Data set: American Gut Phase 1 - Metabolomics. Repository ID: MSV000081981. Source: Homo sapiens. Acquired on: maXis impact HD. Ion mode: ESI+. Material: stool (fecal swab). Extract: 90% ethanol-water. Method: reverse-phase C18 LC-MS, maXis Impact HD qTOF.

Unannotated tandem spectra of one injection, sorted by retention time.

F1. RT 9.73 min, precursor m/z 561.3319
117.0926 4
124.0868 11
125.0707 4
135.0821 7
165.0888 5
227.2052 7
264.2556 4
282.2776 6
284.2922 9
285.3040 5
457.2755 7
479.3283 7
493.9520 4
515.3148 16
527.4889 4
546.5272 5
559.3817 100
559.4929 9

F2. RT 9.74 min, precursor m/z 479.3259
87.0451 6
98.9834 45
113.1271 6
116.9894 12
124.9372 23
143.1032 6
147.0086 6
223.0621 6
228.2629 6
242.2850 6
287.9465 8
311.1392 6
327.0194 5
431.3663 7
435.3557 10
439.3206 5
477.4169 6
479.3217 100

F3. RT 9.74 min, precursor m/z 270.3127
184.0898 6
270.3159 100

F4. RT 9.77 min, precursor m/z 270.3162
85.1011 4
131.0891 4
270.3170 100

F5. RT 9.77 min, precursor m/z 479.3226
98.9841 24
105.0696 5
167.0731 6
191.0336 4
219.1396 3
220.1060 3
267.1730 6
295.2305 7
311.1364 12
387.9734 6
431.3556 3
435.3642 9
436.3720 3
437.3764 3
467.3737 3
474.1459 4
476.3249 4
479.3238 100

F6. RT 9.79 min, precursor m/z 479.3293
97.0274 5
98.9849 40
124.9396 21
250.1925 3
267.1670 4
270.1720 6
277.2770 3
292.2306 6
311.1233 5
365.6714 3
430.2878 4
435.3568 6
436.3633 4
465.3498 3
473.4435 5
477.2878 3
479.3225 100

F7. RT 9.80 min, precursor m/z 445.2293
107.9655 19
203.0018 24
227.2001 19
300.9742 23
342.0070 18
351.8727 21
359.0324 18
378.3271 18
399.2477 17
400.2523 19
428.2187 23
443.2155 18
443.3232 100

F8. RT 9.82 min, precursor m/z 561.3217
124.0850 15
130.0629 6
140.0733 5
149.1350 7
264.2705 5
284.2962 6
311.3037 5
415.2430 5
458.2844 7
479.3275 6
515.3108 7
544.4987 7
546.5227 6
559.3096 8
559.3815 100
559.4655 10
559.5236 10
561.3235 97

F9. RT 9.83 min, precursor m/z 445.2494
149.9330 17
165.0903 9
226.1113 9
227.0713 10
292.9208 12
295.1834 11
341.1848 13
389.1646 12
399.2320 34
443.1481 13
443.2660 14
443.3034 100

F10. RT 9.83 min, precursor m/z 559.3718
87.0445 43
88.0457 38
117.0894 44
124.0892 94
224.0682 31
244.1301 36
266.2991 57
275.9314 34
279.1188 40
283.1172 41
393.2227 29
411.9289 49
421.1826 49
515.3234 100
546.5150 33
556.4028 59
557.2692 30
557.3792 66

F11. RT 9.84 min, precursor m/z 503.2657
183.0964 80
248.1023 37
282.2767 61
307.1946 57
399.2234 54
411.2704 70
446.2438 46
457.1515 54
457.2751 98
500.2931 46
500.4986 39
501.3176 72
501.3955 100

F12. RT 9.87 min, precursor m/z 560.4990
89.0563 15
124.0826 16
133.1024 18
137.0899 14
168.0361 15
226.0766 17
226.1184 11
285.1620 11
308.2944 11
310.3161 17
388.2137 11
473.2728 17
501.4171 14
513.3313 12
546.5613 13
557.3542 31
558.3961 21
560.5071 100

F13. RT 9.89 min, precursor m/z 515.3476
139.0367 28
154.0208 42
226.9482 38
256.2627 38
264.2669 33
283.2626 70
345.2010 36
362.3610 30
415.2765 36
441.3893 33
457.3341 23
460.3586 38
495.8291 28
512.5048 100
512.8814 45
513.3508 33
513.4196 26
513.5048 61

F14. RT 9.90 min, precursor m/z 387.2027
119.0868 7
177.1137 5
283.1437 5
283.2626 5
311.2137 5
341.1915 32
385.2221 4
385.2575 47
387.2025 100

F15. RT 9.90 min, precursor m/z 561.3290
124.0897 16
176.0830 6
249.1457 7
255.1660 9
264.2731 11
268.8218 5
309.3269 5
310.3150 9
395.2038 5
504.3090 5
515.2797 5
515.3158 6
558.4335 8
559.1035 6
559.3778 79
559.4327 8
559.5095 11
561.3216 100

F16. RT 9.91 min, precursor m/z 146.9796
106.9060 9
123.9634 100
124.9627 6
133.9565 10
146.9782 40

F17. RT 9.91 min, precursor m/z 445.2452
90.9772 8
111.1184 8
149.0239 6
225.0957 4
399.1917 5
399.2367 9
417.3597 6
443.0161 7
443.3019 26
445.2417 100

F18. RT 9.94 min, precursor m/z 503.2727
179.0287 50
203.1345 63
264.2726 35
295.1821 37
302.1241 48
420.2839 48
425.2515 56
437.1917 69
457.1204 54
457.2725 100
458.2812 81
463.4037 56
500.2371 50
500.5271 50
501.2618 39
501.3137 78
501.3721 85
501.4787 37

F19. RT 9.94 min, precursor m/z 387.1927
141.0902 6
144.0468 3
203.1719 5
216.9200 4
235.1784 7
283.2629 3
341.1902 7
342.1994 5
371.2284 6
384.2815 3
385.2585 31
385.2991 17
387.1971 100

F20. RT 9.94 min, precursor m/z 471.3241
206.8970 6
264.8166 9
388.9964 4
424.3422 6
468.3585 5
469.2954 4
471.3288 100

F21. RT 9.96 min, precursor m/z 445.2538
183.0643 22
203.0257 22
205.0861 22
245.1068 24
273.1133 25
289.1734 19
316.1595 28
341.1935 33
359.2806 22
369.2274 19
399.2314 36
400.2335 30
401.3730 21
442.2577 19
442.3508 19
443.2464 25
443.2956 100
443.3397 68

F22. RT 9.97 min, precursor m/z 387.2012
219.0986 5
283.1520 12
295.1823 3
385.2546 17
385.3594 5
387.1991 100

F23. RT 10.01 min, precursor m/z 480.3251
98.9812 44
116.9937 28
149.1531 38
155.9553 34
213.1391 24
228.2011 24
311.1376 100
324.2526 23
360.2268 24
417.2683 21
422.2343 27
478.2839 20

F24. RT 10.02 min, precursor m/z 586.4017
121.1010 26
149.1033 24
162.1180 21
199.1726 21
210.0517 20
211.2070 24
255.2407 20
415.2553 23
480.6762 37
554.3373 21
580.6702 20
583.2709 26
583.3445 33
583.4194 39
583.4769 33
584.4213 22
584.5635 60
586.4011 100

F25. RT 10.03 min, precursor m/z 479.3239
90.9743 3
98.9851 19
124.9364 9
167.0704 3
226.1732 4
267.1690 5
283.2617 2
305.1360 3
311.1332 9
315.1428 2
341.1540 2
372.9854 2
374.2163 3
476.3263 3
477.2194 4
479.3265 100

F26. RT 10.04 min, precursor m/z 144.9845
74.9262 4
121.9654 100
123.9259 3
123.9866 3
131.9638 12
144.9829 22

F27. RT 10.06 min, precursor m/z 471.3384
134.0705 77
175.1108 100
227.1969 96
375.8163 65
450.3094 62
468.2949 100
469.0557 96
469.4090 65

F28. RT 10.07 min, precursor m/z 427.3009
88.0491 5
177.0919 6
185.0900 6
191.0312 6
208.9182 6
253.2369 6
378.9977 7
381.0367 4
383.7258 7
425.2246 5
425.2454 6
425.2907 8
425.3735 5
427.3063 100

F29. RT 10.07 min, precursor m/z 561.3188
124.0837 10
164.0021 5
219.0296 8
262.2561 4
264.2746 15
282.2782 7
299.3111 9
311.2926 6
385.2739 4
389.2535 4
457.3058 6
515.3250 14
546.5013 5
552.9098 5
558.4072 5
559.3765 100
559.5113 15
561.3252 89

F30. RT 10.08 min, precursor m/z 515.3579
135.0884 6
228.2287 7
240.2638 4
256.2711 8
261.1368 6
283.2165 6
305.0360 4
326.3009 4
335.2354 7
386.9918 5
427.2740 5
458.3428 5
469.3152 4
473.2682 11
512.4980 5
513.3502 8
513.3817 5
515.3522 100

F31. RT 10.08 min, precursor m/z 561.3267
124.0837 7
135.1188 4
282.2788 4
310.3181 4
388.3910 4
415.2471 4
416.9482 5
443.3145 5
479.3320 7
514.3790 5
515.3110 13
516.3241 5
558.3954 6
559.2699 5
559.3798 93
559.5199 19
559.7901 6
561.3235 100

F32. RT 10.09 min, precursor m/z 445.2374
125.1284 4
163.1480 4
187.9809 3
213.0523 3
217.0782 3
251.0950 4
284.9713 3
333.8851 3
380.9938 3
399.2361 7
400.2328 7
404.9712 5
405.0009 3
405.9869 3
440.4760 4
442.4696 3
443.2977 27
445.2399 100

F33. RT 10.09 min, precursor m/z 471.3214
118.0866 78
208.1056 69
227.2017 78
279.0379 61
289.1922 72
348.2416 75
382.2216 67
412.2383 53
468.3412 72
468.3961 53
468.9879 81
469.1849 56
469.2741 100

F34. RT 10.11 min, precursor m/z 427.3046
137.0980 8
157.0861 7
161.0625 6
181.0837 10
190.9042 11
205.1584 10
253.1407 8
321.2095 8
349.0973 5
358.9975 8
368.2348 13
395.2271 11
399.2231 7
406.9853 7
425.2252 7
425.3511 9
427.3039 100

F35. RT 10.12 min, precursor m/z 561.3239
213.2257 3
226.9508 5
282.2728 3
358.9508 4
379.1725 4
397.2373 4
445.5051 9
457.2764 5
466.0782 5
474.9775 5
515.3296 11
516.3229 5
558.4562 3
559.3029 8
559.3825 91
559.4650 12
559.5220 29
561.3248 100

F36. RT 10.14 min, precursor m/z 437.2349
80.9730 4
86.0977 4
87.0473 6
98.9839 100
100.9889 2
114.1362 2
116.9942 5
136.1193 3
140.0176 4
141.0655 3
231.1949 3
267.1716 2
269.1773 2
321.1364 2
393.3036 3
435.2147 5
435.2684 3
437.2387 22

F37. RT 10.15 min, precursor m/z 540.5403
95.0881 7
111.0388 10
191.0860 8
266.2842 12
274.2762 9
282.2806 14
284.2956 57
285.3042 10
479.3270 14
522.4440 10
522.5234 46
523.5180 12
537.2299 10
537.5823 8
538.2723 9
538.3341 10
538.5375 31
540.5338 100

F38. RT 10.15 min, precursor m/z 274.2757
83.0836 7
274.2726 100

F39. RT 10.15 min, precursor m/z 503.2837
137.0613 6
253.1370 5
284.2730 3
399.2421 10
417.2428 4
457.2729 16
458.2765 7
474.1989 3
500.3622 4
500.5151 7
501.3389 6
503.2821 100

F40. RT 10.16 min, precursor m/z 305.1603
80.0490 100
130.0836 16
150.9511 23
219.0234 20
227.1212 17
300.7505 19
303.3096 24

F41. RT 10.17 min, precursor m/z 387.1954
80.9490 5
197.0901 3
283.1188 3
296.3274 3
319.2158 4
339.2075 4
341.1900 8
371.1723 3
385.0724 3
385.2305 6
385.2618 18
385.3030 4
387.1980 100

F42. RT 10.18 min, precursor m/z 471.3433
103.0365 62
203.1252 52
227.2023 56
423.3607 38
445.3073 62
452.3795 100
457.2578 44
469.2275 40
469.3019 44
469.3844 73

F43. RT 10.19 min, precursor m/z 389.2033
178.0627 5
283.1453 6
299.1432 7
326.1367 5
333.1417 8
341.1957 11
342.1920 6
344.2028 6
360.1877 6
382.7090 8
387.1483 5
387.2000 100
387.2479 7
389.2063 15

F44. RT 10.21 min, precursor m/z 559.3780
87.0442 4
161.0186 5
206.1061 6
215.1252 6
258.1080 6
293.1982 4
313.2144 5
421.1057 4
457.2772 4
483.7176 5
492.8868 6
503.2863 4
515.3197 12
552.0977 7
557.2881 5
557.4007 4
557.4598 5
559.3781 100

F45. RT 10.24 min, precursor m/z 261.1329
90.9728 56
98.9620 67
191.9092 100
205.1290 44

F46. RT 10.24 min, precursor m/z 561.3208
115.0713 4
130.0649 4
158.0879 4
177.1131 4
209.1147 4
226.9522 7
277.2873 3
282.2358 3
457.2703 8
473.2816 4
479.3174 5
515.3199 11
516.3033 4
550.7989 5
557.5336 5
559.3773 73
559.5144 14
561.3235 100

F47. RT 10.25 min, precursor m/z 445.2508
98.1112 15
227.2014 8
299.1190 7
316.3222 11
341.2066 25
399.2306 17
404.9702 9
442.2847 11
443.2956 100

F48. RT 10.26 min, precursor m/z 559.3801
124.0873 9
133.0870 6
165.0901 9
225.9918 5
295.1879 4
300.1739 4
322.9670 4
357.1921 6
419.2425 8
457.2650 9
473.2589 5
479.3235 5
495.3513 5
515.3078 6
527.2876 5
557.3596 10
557.4351 5
559.3814 100

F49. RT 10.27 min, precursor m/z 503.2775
91.0548 4
157.0414 2
207.1201 4
237.1609 2
243.2054 5
332.9524 2
363.1794 5
365.1953 3
367.2858 3
399.2314 11
457.2785 12
482.3176 3
500.4763 3
501.2966 3
501.3285 6
501.3509 7
501.3880 6
503.2825 100

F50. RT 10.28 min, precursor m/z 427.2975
133.0497 59
147.1228 100
208.9736 51
227.7553 87
345.2290 46
383.2374 85
425.1613 46
425.2894 49

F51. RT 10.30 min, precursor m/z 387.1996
177.1114 6
218.9462 6
341.1924 20
385.0593 6
385.2579 25
385.2978 10
387.1985 100

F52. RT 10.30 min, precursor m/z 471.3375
104.0063 5
206.1098 4
231.0688 3
282.9576 3
283.1573 4
355.9532 3
415.2767 4
423.3373 4
427.1703 7
430.2153 4
430.9950 3
452.9771 4
468.2423 4
469.4160 5
471.3325 100

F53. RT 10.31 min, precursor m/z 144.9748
116.9758 6
121.9657 100
123.9667 6
131.9597 28

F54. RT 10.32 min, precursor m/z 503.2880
121.0631 7
155.0374 7
182.0942 8
208.1346 6
326.9270 8
338.6579 4
399.2330 5
437.1984 5
457.2832 8
458.2851 18
501.2959 15
501.3393 9
503.2865 100

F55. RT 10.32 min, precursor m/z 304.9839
80.0499 100
114.8869 51
303.1358 33

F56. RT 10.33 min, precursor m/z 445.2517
163.1441 11
190.9008 12
193.0852 14
223.0545 12
241.1053 13
299.1550 15
341.1814 13
399.2337 37
400.1276 12
402.9931 17
443.0256 21
443.1859 14
443.3003 100

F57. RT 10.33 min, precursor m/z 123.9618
84.0406 41
123.9646 100

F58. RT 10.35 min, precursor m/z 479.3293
98.9826 3
121.0989 3
124.9400 8
125.9527 3
133.0855 4
142.9424 5
216.1450 3
216.1953 2
232.9896 4
259.0965 3
311.1361 4
359.2317 6
421.2713 3
435.3619 5
436.9702 4
477.2120 3
477.4404 3
479.3223 100

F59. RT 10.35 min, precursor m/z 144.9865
121.9661 100
123.9625 4
131.9619 10

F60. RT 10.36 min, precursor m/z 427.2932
90.9763 81
165.0797 57
176.1510 59
190.8995 43
341.1514 73
383.0014 100

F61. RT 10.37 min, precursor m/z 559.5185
87.0426 15
98.1041 10
124.0877 9
183.0649 12
254.9759 9
282.8596 10
302.0966 11
320.2126 10
412.2895 12
479.3339 9
502.3287 13
515.3271 19
516.9739 9
531.3611 10
556.3666 9
556.4097 9
557.3770 15
559.5206 100

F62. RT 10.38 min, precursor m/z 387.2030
80.9442 5
82.9441 6
175.9920 5
184.8850 4
189.0440 5
216.9137 4
219.9248 4
319.1472 4
341.1950 27
342.1631 6
342.1961 3
346.9636 4
384.3806 4
385.2586 31
385.2986 7
385.3516 4
387.1981 100

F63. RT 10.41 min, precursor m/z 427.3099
77.9684 83
90.9752 94
160.9603 94
258.8900 100
263.1258 75
292.9605 56
336.9552 67
408.0070 72
408.2991 75
411.2322 47
417.0629 61
425.1898 83

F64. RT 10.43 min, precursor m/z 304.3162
80.0490 100
123.9666 17
150.9806 8
248.0560 10
267.9906 12
288.1992 14
302.2617 9
302.3061 26

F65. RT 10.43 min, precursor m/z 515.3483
176.9579 74
249.1352 58
280.0822 100
325.0752 65
347.1761 61
349.1956 74
356.2010 97
359.2221 61
383.8406 87
423.3126 81
427.2675 55
432.3638 55
467.3468 87
513.1899 58
513.2778 90
513.3378 68
513.4167 61
513.5081 87

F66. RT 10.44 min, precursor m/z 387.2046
90.9783 9
179.1774 10
184.8829 11
319.0479 8
333.9932 9
341.1936 73
385.2571 100
385.3158 15

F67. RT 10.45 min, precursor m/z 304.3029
80.0467 7
81.0554 5
212.2402 4
219.1493 2
235.0493 2
302.3032 8
304.3001 100

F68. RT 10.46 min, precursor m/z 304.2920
80.0514 100
88.0740 18
208.2188 13
209.1569 13
257.0007 21
302.3120 12

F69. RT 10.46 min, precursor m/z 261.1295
80.9470 8
173.1315 12
207.1138 10
259.2842 5
261.1282 100

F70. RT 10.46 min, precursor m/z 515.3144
90.9762 33
171.1407 45
212.1003 43
229.2432 59
276.9856 43
283.2535 59
294.8149 51
427.2642 65
457.3512 41
469.3376 63
479.3022 51
489.3353 39
511.0107 59
512.5123 84
513.2689 37
513.3306 100
513.4898 69

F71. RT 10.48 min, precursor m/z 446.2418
164.0760 10
277.1376 19
399.2384 33
400.2554 16
441.3554 17
443.3051 26
443.3340 18
444.3000 18
444.3474 12
444.4350 12
446.2382 100

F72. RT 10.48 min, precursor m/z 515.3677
85.0991 49
88.0585 61
124.0889 90
201.1265 51
256.2671 83
256.8004 59
274.2766 83
274.8128 100
318.7918 54
469.3040 54
487.0556 68
512.4951 56
512.5265 61
512.5706 51
513.2119 71
513.3373 80
513.4166 49
513.5102 78

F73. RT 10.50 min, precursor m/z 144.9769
121.9661 100
131.9610 11
138.9878 5

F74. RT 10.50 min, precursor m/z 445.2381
90.9761 5
162.1078 6
216.9159 8
239.0310 6
240.9626 6
275.1012 11
342.1971 6
381.3095 5
386.8767 8
395.0101 9
399.2450 9
404.9743 5
442.2410 6
443.2959 23
445.2433 100

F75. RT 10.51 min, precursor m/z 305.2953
80.0481 100
183.2174 29
242.1324 15
303.2802 16
303.3188 27
